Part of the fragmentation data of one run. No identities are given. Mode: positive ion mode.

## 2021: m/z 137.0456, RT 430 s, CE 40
#mass|I(rel)
50.9573|81
89.0804|95
137.0460|999

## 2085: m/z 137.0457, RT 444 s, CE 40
#mass|I(rel)
57.3921|43
59.6371|43
62.3016|46
71.3504|42
72.7757|50
97.5427|49
102.1430|50
137.0461|999

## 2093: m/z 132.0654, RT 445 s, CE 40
#mass|I(rel)
86.0965|999

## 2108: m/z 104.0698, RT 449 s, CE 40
#mass|I(rel)
58.0654|84
59.0731|30
60.0811|999

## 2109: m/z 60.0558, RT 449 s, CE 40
#mass|I(rel)
59.0687|27
60.0448|266
60.0559|822
60.0811|999

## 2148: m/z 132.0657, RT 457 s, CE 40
#mass|I(rel)
86.0965|999

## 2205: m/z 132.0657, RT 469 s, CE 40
#mass|I(rel)
69.0700|91
86.0964|999

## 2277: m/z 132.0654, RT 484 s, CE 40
#mass|I(rel)
69.0700|95
86.0964|999

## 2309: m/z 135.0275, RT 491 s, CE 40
#mass|I(rel)
63.0066|61
86.0965|266
87.0997|999
89.0219|94
117.1106|58
118.1183|41
135.0276|44

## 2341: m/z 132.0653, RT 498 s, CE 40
#mass|I(rel)
69.0700|74
86.0964|999

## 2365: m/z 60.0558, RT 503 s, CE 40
#mass|I(rel)
50.0709|9
60.0559|999

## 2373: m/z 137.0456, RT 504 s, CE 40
#mass|I(rel)
68.0454|129
81.0018|122
92.0575|384
104.9620|161
120.0530|201
137.0456|999

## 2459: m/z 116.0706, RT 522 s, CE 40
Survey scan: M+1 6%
#mass|I(rel)
70.0653|999
116.0707|282

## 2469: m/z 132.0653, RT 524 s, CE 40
#mass|I(rel)
69.0700|74
86.0964|999

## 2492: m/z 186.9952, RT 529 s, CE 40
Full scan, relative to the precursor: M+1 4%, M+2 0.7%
#mass|I(rel)
76.0502|34
81.4605|32
104.9924|999
111.2156|40
151.4413|35
151.5451|31
159.8678|39

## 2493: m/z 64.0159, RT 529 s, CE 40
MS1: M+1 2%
#mass|I(rel)
51.1807|861
51.5338|935
51.6118|999
52.0978|860
53.0449|800
53.4605|836
53.5696|891
54.9256|730
56.0200|860
56.3998|990
57.1495|938
57.7804|840
58.2648|904
58.9110|834
60.2269|915
62.2386|965

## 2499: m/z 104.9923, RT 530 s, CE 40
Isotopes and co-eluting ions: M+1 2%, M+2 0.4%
#mass|I(rel)
61.6015|450
64.0160|999
65.4697|478
74.1486|496
79.8719|438
81.7436|503
90.7676|500

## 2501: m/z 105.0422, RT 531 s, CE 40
#mass|I(rel)
64.0159|999
64.2070|140
70.8651|130

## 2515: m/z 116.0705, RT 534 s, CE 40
#mass|I(rel)
70.0652|999
116.0707|262

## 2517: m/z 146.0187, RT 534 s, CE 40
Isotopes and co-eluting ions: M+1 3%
#mass|I(rel)
58.0366|60
72.0804|61
104.9923|999
126.1657|71

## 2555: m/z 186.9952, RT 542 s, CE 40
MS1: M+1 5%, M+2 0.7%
#mass|I(rel)
79.9968|37
104.9923|999
108.9115|41
154.0168|45

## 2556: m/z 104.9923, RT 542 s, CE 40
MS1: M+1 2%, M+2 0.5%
#mass|I(rel)
51.8530|725
52.1903|767
53.7086|999
60.4790|777
79.3514|936
79.6870|809
98.1629|876
102.2344|947

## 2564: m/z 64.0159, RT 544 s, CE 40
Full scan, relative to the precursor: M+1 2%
#mass|I(rel)
50.7086|821
59.4651|999

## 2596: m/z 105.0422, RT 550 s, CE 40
#mass|I(rel)
54.2936|999
59.0763|956
84.0506|965

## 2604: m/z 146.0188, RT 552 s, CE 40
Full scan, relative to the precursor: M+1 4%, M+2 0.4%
#mass|I(rel)
60.0456|55
61.0876|53
91.0051|61
104.9924|999

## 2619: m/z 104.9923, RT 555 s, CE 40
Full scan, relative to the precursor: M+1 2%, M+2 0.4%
#mass|I(rel)
53.9148|611
64.0159|999
73.9782|685
91.0257|813

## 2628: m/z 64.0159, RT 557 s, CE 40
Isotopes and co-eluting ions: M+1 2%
#mass|I(rel)
59.2132|999

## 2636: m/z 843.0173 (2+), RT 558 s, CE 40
#mass|I(rel)
186.9954|999
268.9988|554

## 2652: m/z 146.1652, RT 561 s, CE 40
#mass|I(rel)
53.2019|45
57.0679|50
67.3734|46
69.5514|48
71.3537|48
73.9741|49
104.9923|999
112.6313|47

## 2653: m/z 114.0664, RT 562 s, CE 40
#mass|I(rel)
104.0808|144
114.0662|999

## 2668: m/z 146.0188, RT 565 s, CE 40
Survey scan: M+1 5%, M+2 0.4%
#mass|I(rel)
57.5640|57
64.3288|60
65.9249|78
68.2485|74
69.4452|82
104.9923|999
116.9701|69

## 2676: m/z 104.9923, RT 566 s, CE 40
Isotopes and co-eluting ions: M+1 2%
#mass|I(rel)
60.1830|999

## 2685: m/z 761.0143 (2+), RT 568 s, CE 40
#mass|I(rel)
104.9923|562
186.9954|999
268.9987|324

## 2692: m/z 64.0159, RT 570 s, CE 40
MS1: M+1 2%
#mass|I(rel)
54.4729|939
61.2869|999

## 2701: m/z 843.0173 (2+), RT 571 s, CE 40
#mass|I(rel)
186.9954|999
268.9987|540

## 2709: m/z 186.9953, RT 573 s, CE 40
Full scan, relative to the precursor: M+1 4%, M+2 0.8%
#mass|I(rel)
82.9323|63
104.9923|876
105.9957|999
106.8830|74

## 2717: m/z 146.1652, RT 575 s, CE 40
#mass|I(rel)
52.9479|56
59.9190|63
64.9450|61
71.0604|51
104.9924|999

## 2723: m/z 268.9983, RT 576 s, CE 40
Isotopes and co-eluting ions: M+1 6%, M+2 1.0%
#mass|I(rel)
104.9923|999

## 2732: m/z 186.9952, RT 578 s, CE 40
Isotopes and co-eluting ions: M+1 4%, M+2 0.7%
#mass|I(rel)
93.0344|39
104.9924|999
107.9339|38
164.1952|44

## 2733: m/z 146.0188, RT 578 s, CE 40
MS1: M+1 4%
#mass|I(rel)
50.2467|49
50.6790|70
51.7381|52
53.7956|65
63.3187|60
67.2060|67
94.2877|68
104.9922|999

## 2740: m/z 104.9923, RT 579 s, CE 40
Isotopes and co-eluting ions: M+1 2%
#mass|I(rel)
51.4949|999
60.3762|935
62.8869|824

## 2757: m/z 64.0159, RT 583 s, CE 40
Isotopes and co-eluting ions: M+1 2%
#mass|I(rel)
61.9857|999

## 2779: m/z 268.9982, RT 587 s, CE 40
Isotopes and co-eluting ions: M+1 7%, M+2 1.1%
#mass|I(rel)
104.9923|999

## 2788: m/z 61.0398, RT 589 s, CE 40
#mass|I(rel)
52.6150|236
61.0399|999

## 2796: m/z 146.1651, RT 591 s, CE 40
#mass|I(rel)
51.2376|51
60.4067|59
71.4775|54
104.9924|999
123.2085|57

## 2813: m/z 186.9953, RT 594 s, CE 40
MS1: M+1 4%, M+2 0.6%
#mass|I(rel)
89.9747|35
104.9924|999
152.9153|38

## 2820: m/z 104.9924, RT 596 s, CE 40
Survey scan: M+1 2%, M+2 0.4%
#mass|I(rel)
84.2827|999

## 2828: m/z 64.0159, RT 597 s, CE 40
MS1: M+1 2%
#mass|I(rel)
58.5494|955
62.1154|999

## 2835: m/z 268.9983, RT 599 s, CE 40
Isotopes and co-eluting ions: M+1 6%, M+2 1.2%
#mass|I(rel)
104.9924|999

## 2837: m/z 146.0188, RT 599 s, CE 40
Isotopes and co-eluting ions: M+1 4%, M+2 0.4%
#mass|I(rel)
51.7378|64
52.2658|71
62.2374|73
104.9922|999

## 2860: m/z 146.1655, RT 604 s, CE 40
#mass|I(rel)
51.7349|42
55.4479|44
58.2397|47
69.5790|43
79.3332|42
93.8681|43
96.2530|56
104.9922|999
111.6379|51
123.3462|48
126.2146|48

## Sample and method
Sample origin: Mus musculus
Acquired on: Thermo Q Exactive Plus Orbitrap
Treatment: untreated
Genotype: wild type
Material: bone marrow-derived macrophages
Sample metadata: chromatography: HILIC; XBridge Amide (100 x 4.6mm, 3.5um)
Data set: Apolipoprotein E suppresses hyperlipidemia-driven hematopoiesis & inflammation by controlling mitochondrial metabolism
